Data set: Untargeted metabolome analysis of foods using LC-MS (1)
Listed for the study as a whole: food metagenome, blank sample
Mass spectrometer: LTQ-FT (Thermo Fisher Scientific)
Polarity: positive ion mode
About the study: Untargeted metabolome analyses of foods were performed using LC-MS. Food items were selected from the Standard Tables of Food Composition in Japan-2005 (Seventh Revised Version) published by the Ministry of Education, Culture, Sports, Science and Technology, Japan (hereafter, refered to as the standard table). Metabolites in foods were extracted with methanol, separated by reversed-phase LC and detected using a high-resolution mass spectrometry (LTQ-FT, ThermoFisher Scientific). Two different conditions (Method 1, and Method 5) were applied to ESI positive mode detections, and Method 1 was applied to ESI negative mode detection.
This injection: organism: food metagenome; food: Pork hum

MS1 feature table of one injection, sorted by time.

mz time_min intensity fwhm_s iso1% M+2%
707.138 38.44 5.1e5 19 - -
829.410 38.44 4.0e5 15 15 -
891.443 38.52 5.5e5 29 - -
891.781 38.52 4.1e5 19 - -
457.266 38.60 1.2e6 24 23 -
786.396 38.60 5.8e5 14 - -
655.496 38.60 2.8e5 14 - -
789.199 38.67 2.2e6 19 - -
788.998 38.67 2.1e6 19 - -
789.398 38.67 2.0e6 19 - -
657.833 38.67 1.3e6 19 - -
789.599 38.67 1.2e6 19 - -
657.999 38.67 9.6e5 19 - -
788.799 38.67 9.5e5 19 54 -
826.815 38.67 8.5e5 19 - -
826.614 38.67 7.9e5 19 - -
827.014 38.67 6.6e5 19 - -
657.499 38.67 5.2e5 19 60 -
689.011 38.67 5.1e5 19 78 -
689.180 38.67 4.6e5 19 - -
827.213 38.67 4.4e5 19 - -
768.252 38.67 4.1e5 24 71 -
986.245 38.67 3.9e5 19 - -
768.086 38.67 3.7e5 19 110 -
986.498 38.67 3.2e5 24 - -
826.416 38.67 3.2e5 14 - -
658.643 38.67 2.8e5 19 - -
794.599 38.75 2.8e5 19 - -
903.387 38.75 2.6e5 14 - -
597.650 38.91 6.3e6 18 100 -
895.971 38.91 1.2e6 18 99 -
708.430 38.98 4.5e5 32 38 -
586.309 38.98 2.8e5 18 36 -
654.093 39.06 6.0e5 18 - -
653.842 39.06 3.7e5 18 104 -
742.978 39.06 2.5e5 14 - -
596.583 39.14 2.7e6 18 - -
596.332 39.14 2.0e6 18 96 -
597.085 39.14 8.3e5 18 - -
795.109 39.14 6.3e5 14 87 -
599.829 39.29 1.4e6 18 - -
599.578 39.29 9.2e5 18 109 -
600.330 39.29 4.8e5 18 - -
671.853 39.29 3.8e5 23 49 -
799.439 39.29 3.8e5 14 - -
417.213 39.44 5.6e5 29 19 -
681.859 39.52 5.9e5 19 43 -
681.609 39.52 3.7e5 14 - -
895.415 39.60 7.2e5 19 88 -
1104.016 39.60 3.0e5 19 - -
859.899 39.69 3.8e5 14 80 -
763.741 39.75 5.3e5 18 69 -
611.377 39.75 5.2e5 19 34 -
763.574 39.75 4.2e5 13 108 -
540.340 39.75 3.4e5 42 29 -
279.170 39.75 3.3e5 19 - -
947.477 39.75 2.8e5 28 - -
630.672 39.91 9.0e5 14 96 -
682.360 39.91 4.9e5 19 - -
672.329 39.99 3.6e5 19 - -
760.576 39.99 3.4e5 19 - -
746.569 39.99 2.5e5 19 - -
810.898 40.06 2.8e6 19 65 -
811.148 40.06 2.7e6 19 - -
810.647 40.06 1.7e6 19 - -
632.581 40.06 7.1e5 19 42 -
632.330 40.06 4.8e5 19 122 -
843.103 40.06 4.5e5 24 - -
1080.868 40.06 4.3e5 19 - -
843.439 40.06 2.8e5 28 - -
1081.531 40.06 2.6e5 33 - -
876.042 40.22 2.3e6 19 - -
730.203 40.22 1.8e6 19 - -
876.243 40.22 1.8e6 19 - -
875.843 40.22 1.7e6 15 - -
730.036 40.22 1.4e6 15 107 -
730.537 40.22 1.1e6 15 - -
876.645 40.22 7.5e5 19 - -
729.868 40.22 6.7e5 15 - -
732.613 40.47 2.0e6 20 56 -
732.362 40.47 1.4e6 20 142 -
758.388 40.47 6.0e5 14 112 -
910.063 40.47 5.8e5 14 - -
910.468 40.47 4.5e5 14 - -
650.340 40.47 4.2e5 14 - -
976.482 40.47 3.5e5 20 - -
650.090 40.47 2.5e5 14 - -
839.411 40.55 4.1e5 15 - -
493.098 40.63 3.7e5 34 20 -
746.545 40.63 2.6e5 29 - -
279.170 40.79 8.3e5 19 - -
809.945 40.79 3.8e5 14 - -
798.772 40.87 6.2e5 19 148 -
954.432 40.95 1.2e6 19 109 -
714.370 40.95 4.8e5 15 - -
714.567 40.95 4.1e5 15 - -
951.872 40.95 3.1e5 19 - -
730.347 41.03 9.6e5 19 71 -
735.408 41.03 5.3e5 28 53 -
705.021 41.03 4.2e5 14 - -
995.476 41.11 6.7e5 19 95 -
681.886 41.11 5.9e5 14 - -
681.382 41.11 4.4e5 14 - -
747.073 41.11 3.3e5 24 - -
682.137 41.11 3.1e5 14 - -
635.753 41.19 3.4e6 19 - -
635.552 41.19 3.4e6 19 8 -
635.953 41.19 2.1e6 19 - -
635.352 41.19 1.8e6 19 26 -
794.188 41.19 1.4e6 19 57 -
794.440 41.19 1.4e6 19 - -
636.153 41.19 1.3e6 19 - -
744.034 41.19 8.9e5 19 106 -
793.938 41.19 7.8e5 19 51 -
536.800 41.19 7.4e5 19 - -
536.633 41.19 6.5e5 19 90 -
537.134 41.19 3.4e5 19 - -
536.466 41.19 3.2e5 19 - -
689.598 41.19 3.2e5 19 - -
1022.494 41.34 1.3e6 15 162 -
417.118 41.51 1.4e6 23 26 -
736.419 41.51 3.5e5 32 - -
736.216 41.51 3.2e5 18 - -
736.618 41.51 3.0e5 18 - -
613.850 41.51 2.8e5 18 - -
604.354 41.51 2.6e5 18 - -
766.943 41.51 2.5e5 18 - -
631.961 41.58 5.2e5 18 - -
613.756 41.58 5.1e5 18 - -
613.556 41.58 5.1e5 18 - -
632.162 41.58 4.9e5 18 - -
632.362 41.58 3.5e5 18 - -
631.760 41.58 3.4e5 18 - -
701.357 41.65 2.5e5 19 - -
677.345 41.81 1.1e6 19 105 -
938.477 41.81 5.9e5 24 - -
938.679 41.81 4.7e5 24 - -
938.276 41.81 4.7e5 19 - -
938.877 41.81 4.0e5 14 - -
747.918 41.97 1.5e6 19 35 -
564.360 41.97 2.8e5 19 - -
790.079 42.12 6.7e5 19 121 -
447.128 42.12 3.9e5 24 - -
731.899 42.12 2.5e5 39 68 -
1077.515 42.19 5.0e5 29 - -
897.970 42.36 5.1e5 20 115 -
632.856 42.36 4.3e5 20 64 -
897.803 42.36 2.8e5 20 214 -
694.374 42.36 2.7e5 20 - -
925.467 42.53 5.0e5 15 - -
609.933 42.53 4.6e5 21 - -
610.134 42.53 4.2e5 21 - -
762.415 42.53 3.7e5 21 - -
881.128 42.53 3.1e5 21 - -
1098.526 42.62 9.2e5 20 168 -
913.487 42.62 3.4e5 30 - -
1104.533 42.62 3.4e5 30 103 -
764.425 42.70 2.8e5 19 - -
709.906 42.78 7.5e5 14 - -
701.688 42.78 3.3e5 24 - -
658.357 42.78 2.6e5 19 86 -
809.444 42.78 2.5e5 19 - -
833.121 42.78 2.5e5 19 81 -
677.674 42.86 9.8e5 19 115 -
710.155 42.86 6.1e5 19 - -
817.140 42.86 2.5e5 19 - -
763.013 42.94 3.5e5 14 - -
692.406 43.10 2.9e5 19 - -
523.256 43.18 3.7e5 24 32 -
789.686 43.18 2.9e5 19 - -
665.172 43.18 2.8e5 24 34 -
1153.551 43.26 5.0e5 20 18 -
1099.550 43.26 3.4e5 20 - -
1140.815 43.26 2.5e5 20 - -
825.409 43.34 1.5e6 20 148 -
823.086 43.43 3.0e5 34 125 -
849.089 43.51 8.4e5 20 136 -
754.378 43.51 5.8e5 20 - -
754.714 43.51 3.3e5 20 - -
756.084 43.51 3.0e5 30 - -
727.900 43.59 2.3e6 20 55 -
1028.000 43.59 1.8e6 20 113 -
727.650 43.59 1.4e6 20 132 -
1029.500 43.59 6.5e5 20 - -
970.201 43.59 3.8e5 20 106 -
836.468 43.67 4.5e5 20 - -
938.997 43.84 5.2e5 20 - -
939.248 43.84 5.1e5 20 - -
953.505 43.93 8.2e5 21 - -
784.441 43.93 6.7e5 21 126 -
953.253 43.93 6.7e5 25 - -
785.443 43.93 3.0e5 25 - -
1136.220 44.10 6.6e5 25 187 -
595.167 44.10 3.0e5 25 32 -
827.456 44.18 3.2e6 19 149 -
803.776 44.18 2.3e6 25 130 -
760.762 44.18 8.4e5 35 127 -
820.600 44.18 4.8e5 14 - -
820.802 44.18 4.0e5 14 - -
820.398 44.18 3.7e5 14 - -
